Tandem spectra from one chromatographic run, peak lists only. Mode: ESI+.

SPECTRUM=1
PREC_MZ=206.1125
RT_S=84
    115.0550 -> 16
    116.0569 -> 8
    117.0589 -> 12
    118.0634 -> 17
    119.0663 -> 9
    126.0448 -> 7
    130.0651 -> 24
    131.0692 -> 8
    133.1028 -> 6
    141.0488 -> 6
    142.0657 -> 8
    143.0713 -> 7
    144.0794 -> 16
    146.0592 -> 55
    147.0643 -> 7
    149.0211 -> 6
    154.9821 -> 6
    159.0901 -> 8
    167.9702 -> 7
    170.0556 -> 15
    188.0700 -> 100
    189.0729 -> 31

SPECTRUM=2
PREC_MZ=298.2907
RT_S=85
    97.0652 -> 5
    103.0727 -> 9
    112.1200 -> 5
    115.0749 -> 5
    117.0874 -> 13
    127.0490 -> 5
    149.1207 -> 5
    153.1215 -> 5
    163.1476 -> 5
    165.1610 -> 5
    170.0690 -> 5
    177.1494 -> 5
    187.1462 -> 5
    202.1873 -> 5
    203.9286 -> 5
    239.0338 -> 6
    239.2397 -> 14
    240.2385 -> 12
    257.2467 -> 100
    258.2516 -> 25
    260.9447 -> 5
    275.2559 -> 41

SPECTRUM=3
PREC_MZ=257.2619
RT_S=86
    95.0857 -> 38
    98.0727 -> 30
    103.0749 -> 81
    111.0800 -> 93
    111.1156 -> 35
    115.0781 -> 31
    117.0903 -> 100
    123.1150 -> 32
    125.0932 -> 70
    125.1269 -> 39
    135.1161 -> 73
    139.1122 -> 36
    149.1354 -> 32
    159.1379 -> 32
    160.1378 -> 30
    163.0787 -> 59
    163.1489 -> 59
    181.1563 -> 30
    187.1652 -> 99
    201.1795 -> 55
    219.2074 -> 55
    231.9345 -> 34

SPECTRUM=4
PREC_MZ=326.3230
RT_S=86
    109.1008 -> 3
    123.0760 -> 3
    127.0378 -> 4
    153.1277 -> 3
    173.1553 -> 6
    181.1971 -> 3
    193.1942 -> 5
    197.2191 -> 3
    205.1996 -> 3
    215.2042 -> 3
    249.2567 -> 3
    264.9164 -> 3
    265.2587 -> 4
    267.2650 -> 10
    268.2731 -> 5
    281.9104 -> 3
    285.2383 -> 4
    285.2777 -> 100
    286.2819 -> 18
    291.0327 -> 4
    303.2886 -> 19
    304.2949 -> 7

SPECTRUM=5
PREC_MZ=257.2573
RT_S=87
    97.0633 -> 40
    103.0736 -> 42
    107.0839 -> 100
    109.1061 -> 56
    110.0686 -> 44
    111.0796 -> 74
    117.0909 -> 82
    123.1132 -> 42
    125.0946 -> 42
    129.0943 -> 48
    131.1109 -> 76
    136.1176 -> 48
    139.1122 -> 42
    145.1181 -> 80
    159.1379 -> 46
    168.1507 -> 48
    186.9341 -> 44
    187.1664 -> 46
    201.1831 -> 82
    213.9277 -> 50
    233.2141 -> 44
    237.2274 -> 46

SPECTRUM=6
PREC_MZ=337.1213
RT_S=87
    144.9765 -> 53
    250.0264 -> 47
    257.2387 -> 49
    296.1905 -> 51
    297.0774 -> 44
    303.1599 -> 47
    308.2314 -> 47
    335.1233 -> 100
    335.2899 -> 44

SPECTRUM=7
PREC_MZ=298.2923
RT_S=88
    95.0873 -> 3
    99.1170 -> 4
    109.1008 -> 4
    111.0784 -> 4
    113.1329 -> 4
    117.0874 -> 3
    131.1034 -> 3
    137.1369 -> 4
    151.1499 -> 4
    177.0991 -> 4
    203.1855 -> 5
    233.0745 -> 3
    237.2171 -> 4
    239.2349 -> 13
    240.2416 -> 4
    255.2277 -> 3
    257.2472 -> 100
    258.2510 -> 11
    275.2568 -> 11
    276.2654 -> 3
    279.2364 -> 3
    283.0466 -> 4

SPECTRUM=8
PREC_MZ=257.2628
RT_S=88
    95.0861 -> 36
    97.0986 -> 28
    103.0763 -> 100
    109.1060 -> 22
    111.1134 -> 37
    117.0888 -> 97
    125.0938 -> 46
    139.1115 -> 27
    143.1082 -> 36
    146.1278 -> 26
    149.1335 -> 22
    153.1271 -> 53
    187.1648 -> 23
    195.1835 -> 22
    195.9083 -> 34
    205.0346 -> 34
    206.1978 -> 24
    214.9243 -> 24
    215.2012 -> 23
    219.2120 -> 43
    237.2188 -> 30
    238.2293 -> 22

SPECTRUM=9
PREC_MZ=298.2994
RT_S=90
    95.0873 -> 5
    103.0761 -> 7
    125.1284 -> 5
    127.1455 -> 6
    131.1064 -> 7
    139.1144 -> 6
    144.9645 -> 5
    155.1431 -> 5
    163.1476 -> 5
    177.1441 -> 5
    187.1653 -> 5
    188.9101 -> 7
    239.2388 -> 15
    240.0292 -> 5
    253.0820 -> 5
    255.8612 -> 5
    257.2475 -> 100
    258.2509 -> 12
    268.9345 -> 5
    275.2571 -> 30
    283.2675 -> 5
    289.2906 -> 7

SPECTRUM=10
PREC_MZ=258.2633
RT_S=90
    91.0558 -> 29
    95.0808 -> 57
    97.0632 -> 27
    103.0746 -> 82
    104.0769 -> 38
    110.1050 -> 26
    111.0783 -> 27
    111.1203 -> 32
    117.0902 -> 66
    127.1477 -> 29
    132.1024 -> 100
    145.1217 -> 28
    149.1333 -> 27
    153.1288 -> 32
    159.1369 -> 46
    163.1446 -> 36
    173.1519 -> 38
    187.1676 -> 29
    201.1860 -> 32
    205.1788 -> 34
    219.2078 -> 27
    255.9492 -> 29

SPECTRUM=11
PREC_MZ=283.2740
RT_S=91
    93.0818 -> 56
    101.0574 -> 61
    109.1056 -> 58
    115.0739 -> 58
    125.1336 -> 58
    129.0920 -> 58
    131.1103 -> 100
    136.1200 -> 58
    139.0419 -> 64
    149.1304 -> 64
    164.1580 -> 61
    167.1853 -> 81
    173.1579 -> 56
    177.1494 -> 67
    201.1774 -> 67
    202.1864 -> 61
    207.2125 -> 56
    209.1843 -> 61
    219.2037 -> 64
    240.2496 -> 69
    257.0701 -> 58
    264.9165 -> 58

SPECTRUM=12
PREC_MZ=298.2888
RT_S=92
    95.0839 -> 6
    101.0582 -> 4
    109.1011 -> 6
    115.0781 -> 4
    117.0900 -> 13
    125.1277 -> 5
    139.1110 -> 4
    149.1328 -> 4
    165.1605 -> 4
    169.1989 -> 4
    174.1587 -> 5
    176.2297 -> 5
    183.0995 -> 7
    193.1638 -> 4
    226.9536 -> 5
    239.2351 -> 11
    240.2350 -> 6
    257.2468 -> 100
    258.2499 -> 22
    259.2584 -> 4
    275.2563 -> 26
    281.1665 -> 4

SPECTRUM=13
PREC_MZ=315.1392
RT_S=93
    91.0577 -> 7
    92.0564 -> 6
    105.0338 -> 26
    116.0720 -> 7
    142.9417 -> 6
    149.0270 -> 5
    149.0596 -> 100
    150.0635 -> 12
    170.9074 -> 8
    183.1102 -> 8
    196.0008 -> 9
    205.0772 -> 6
    206.0920 -> 7
    221.2068 -> 9
    237.2236 -> 7
    277.2100 -> 7
    279.1333 -> 6
    291.9054 -> 6
    295.2297 -> 7
    309.8985 -> 6
    311.0931 -> 7
    313.2307 -> 6

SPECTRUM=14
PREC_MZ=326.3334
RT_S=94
    91.0520 -> 3
    101.0622 -> 3
    103.0758 -> 3
    107.0875 -> 6
    109.1005 -> 10
    110.1040 -> 3
    125.0958 -> 5
    129.0897 -> 4
    137.1331 -> 5
    139.1493 -> 3
    149.1316 -> 4
    158.1264 -> 3
    163.1533 -> 5
    215.2117 -> 4
    247.2404 -> 3
    265.0297 -> 3
    267.2664 -> 10
    285.2774 -> 100
    286.2803 -> 27
    287.2890 -> 4
    303.2876 -> 22
    304.2917 -> 6

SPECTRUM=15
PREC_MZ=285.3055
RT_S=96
    97.1014 -> 89
    103.0767 -> 77
    109.1021 -> 40
    121.1012 -> 67
    125.0958 -> 75
    127.1477 -> 42
    135.1181 -> 97
    145.1236 -> 42
    149.1314 -> 60
    154.0602 -> 42
    159.1360 -> 42
    159.9843 -> 42
    173.0846 -> 40
    175.1624 -> 46
    177.1587 -> 65
    185.1497 -> 44
    187.1670 -> 100
    195.1762 -> 56
    215.2003 -> 75
    233.1716 -> 42
    247.2418 -> 70
    263.7689 -> 42

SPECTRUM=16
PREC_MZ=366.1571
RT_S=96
    149.0575 -> 48
    171.0999 -> 42
    174.9940 -> 40
    230.0038 -> 44
    243.0952 -> 37
    285.2704 -> 100
    286.2869 -> 37
    303.2869 -> 31
    317.8659 -> 37

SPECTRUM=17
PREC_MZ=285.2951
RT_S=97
    97.0629 -> 31
    103.0764 -> 100
    113.1328 -> 30
    117.0874 -> 40
    125.1057 -> 27
    129.0932 -> 42
    139.1169 -> 31
    152.1537 -> 32
    154.1294 -> 26
    163.1463 -> 30
    167.1724 -> 25
    171.1025 -> 25
    177.1653 -> 41
    179.1130 -> 25
    187.1653 -> 51
    205.1954 -> 27
    217.0689 -> 30
    219.1889 -> 54
    243.2316 -> 29
    247.2383 -> 29
    248.2471 -> 29
    283.1263 -> 27

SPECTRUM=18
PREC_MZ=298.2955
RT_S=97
    95.0876 -> 5
    109.0993 -> 6
    111.0804 -> 8
    117.0896 -> 5
    118.0942 -> 7
    121.0968 -> 5
    123.1186 -> 7
    139.1099 -> 5
    153.1275 -> 5
    155.1764 -> 6
    181.1569 -> 5
    187.1723 -> 5
    189.0959 -> 5
    221.2251 -> 14
    237.2256 -> 5
    239.2357 -> 23
    240.2440 -> 9
    257.2474 -> 100
    258.2505 -> 47
    259.2632 -> 8
    267.9117 -> 5
    275.2580 -> 21

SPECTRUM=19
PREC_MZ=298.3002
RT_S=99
    98.0687 -> 4
    101.0563 -> 5
    103.0754 -> 8
    104.0789 -> 6
    107.0875 -> 5
    109.1019 -> 5
    112.1255 -> 4
    123.1179 -> 8
    135.1197 -> 4
    138.1361 -> 4
    139.1510 -> 4
    159.1455 -> 5
    177.0965 -> 4
    187.1734 -> 6
    199.0662 -> 4
    201.1884 -> 4
    239.2417 -> 12
    257.2462 -> 100
    258.2504 -> 19
    275.2563 -> 25
    276.1982 -> 4
    276.2589 -> 9

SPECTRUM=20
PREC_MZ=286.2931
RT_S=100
    95.0834 -> 48
    97.0614 -> 45
    97.1025 -> 50
    103.0802 -> 48
    111.1158 -> 55
    113.1012 -> 55
    117.0918 -> 73
    119.0989 -> 50
    121.1018 -> 59
    124.1171 -> 59
    125.0980 -> 48
    131.1049 -> 84
    139.1095 -> 48
    140.1177 -> 52
    153.1240 -> 55
    158.1264 -> 59
    187.1690 -> 82
    201.1848 -> 50
    215.1945 -> 100
    229.2146 -> 82
    233.2111 -> 55
    269.1563 -> 52

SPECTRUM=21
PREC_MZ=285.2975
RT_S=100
    97.0990 -> 89
    103.0753 -> 69
    111.0796 -> 38
    117.0903 -> 43
    121.1029 -> 56
    125.1305 -> 38
    135.1174 -> 51
    139.1114 -> 39
    145.1204 -> 59
    149.1329 -> 49
    153.1262 -> 75
    163.1458 -> 52
    170.8243 -> 44
    171.0980 -> 46
    177.1626 -> 74
    181.1579 -> 52
    185.1542 -> 46
    186.9341 -> 41
    187.1672 -> 69
    191.1773 -> 100
    215.1991 -> 51
    243.2344 -> 64

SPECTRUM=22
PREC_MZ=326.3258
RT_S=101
    123.1166 -> 4
    125.1315 -> 4
    137.1331 -> 8
    139.1153 -> 4
    145.1200 -> 3
    167.1441 -> 4
    167.1818 -> 4
    173.1605 -> 4
    183.2071 -> 5
    199.2064 -> 4
    213.1847 -> 4
    233.2180 -> 4
    249.2477 -> 5
    257.0859 -> 4
    267.2672 -> 27
    268.2676 -> 7
    285.1443 -> 4
    285.2776 -> 100
    286.2816 -> 18
    287.2857 -> 4
    303.2886 -> 11
    304.2970 -> 9

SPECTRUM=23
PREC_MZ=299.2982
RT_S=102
    103.0748 -> 9
    122.0921 -> 4
    123.1230 -> 5
    127.1118 -> 4
    135.1174 -> 4
    143.1058 -> 4
    180.1842 -> 4
    185.1498 -> 5
    187.1676 -> 7
    188.1785 -> 6
    223.1153 -> 4
    228.0091 -> 5
    237.2235 -> 5
    239.2385 -> 14
    240.2478 -> 5
    250.9358 -> 4
    257.2466 -> 100
    258.2501 -> 31
    259.2512 -> 4
    264.0468 -> 4
    275.2560 -> 27
    276.2607 -> 10

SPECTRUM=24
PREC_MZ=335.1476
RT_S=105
    105.0427 -> 73
    106.0409 -> 100
    117.0358 -> 67
    157.0832 -> 58
    333.2002 -> 48

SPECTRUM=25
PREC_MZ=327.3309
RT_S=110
    95.0854 -> 4
    109.1013 -> 6
    111.1172 -> 3
    123.1142 -> 4
    135.1013 -> 3
    137.1348 -> 6
    141.1669 -> 3
    149.0261 -> 3
    165.1581 -> 3
    181.1597 -> 3
    191.1657 -> 4
    227.0915 -> 4
    229.2538 -> 4
    249.2589 -> 7
    265.2467 -> 3
    267.2652 -> 14
    268.2724 -> 4
    285.2776 -> 100
    286.2830 -> 21
    287.2789 -> 8
    303.2892 -> 21
    304.2870 -> 4

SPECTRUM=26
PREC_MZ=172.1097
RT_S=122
    100.0435 -> 100
    129.0220 -> 100
    138.0450 -> 95
    170.0989 -> 75

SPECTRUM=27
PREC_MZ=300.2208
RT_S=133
    94.0414 -> 8
    103.0717 -> 11
    105.0360 -> 9
    122.0381 -> 10
    132.1024 -> 9
    133.0822 -> 7
    136.1200 -> 8
    137.0594 -> 36
    139.1123 -> 7
    149.0568 -> 8
    157.0682 -> 8
    161.0574 -> 7
    171.1055 -> 9
    178.1723 -> 10
    229.0521 -> 9
    239.2326 -> 9
    243.1241 -> 9
    257.2473 -> 100
    258.2497 -> 33
    272.1097 -> 8
    275.2581 -> 16
    285.2811 -> 8

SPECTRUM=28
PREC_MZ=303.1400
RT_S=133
    94.0402 -> 16
    115.0568 -> 7
    122.0337 -> 14
    130.0651 -> 7
    134.0472 -> 7
    137.0591 -> 100
    138.0621 -> 21
    157.0656 -> 7
    165.0507 -> 7
    171.0999 -> 6
    179.0650 -> 8
    205.1029 -> 7
    213.0889 -> 10
    241.0804 -> 8
    253.0850 -> 7
    259.1110 -> 6
    265.2563 -> 8
    267.0338 -> 7
    269.1334 -> 7
    273.1215 -> 13
    285.1846 -> 10
    285.2788 -> 18

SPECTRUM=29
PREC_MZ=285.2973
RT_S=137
    103.0755 -> 100
    109.1000 -> 31
    111.0790 -> 28
    119.0511 -> 29
    121.0987 -> 59
    123.1170 -> 27
    132.1092 -> 26
    137.1308 -> 28
    149.1321 -> 40
    150.1299 -> 39
    159.0803 -> 26
    167.1415 -> 54
    179.1023 -> 26
    187.1688 -> 65
    191.1757 -> 37
    201.1856 -> 37
    215.1990 -> 31
    243.0310 -> 26
    243.1395 -> 26
    267.1735 -> 30
    283.1158 -> 60
    283.1512 -> 55

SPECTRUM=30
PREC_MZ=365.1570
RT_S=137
    123.0451 -> 33
    156.0780 -> 35
    163.0721 -> 30
    167.0758 -> 100
    171.0921 -> 32
    189.0467 -> 32
    251.1247 -> 30
    295.0761 -> 43
    304.0882 -> 30
    345.0951 -> 30
    346.9516 -> 32
    363.1551 -> 43

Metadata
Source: Homo sapiens
Instrument: maXis
Preparation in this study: Skin swab extracts analysed by LC-MS/MS on a Bruker maXis qTOF; reference samples (standards, microbial cultures) run in the same way.
Sample: material: skin swab
Project: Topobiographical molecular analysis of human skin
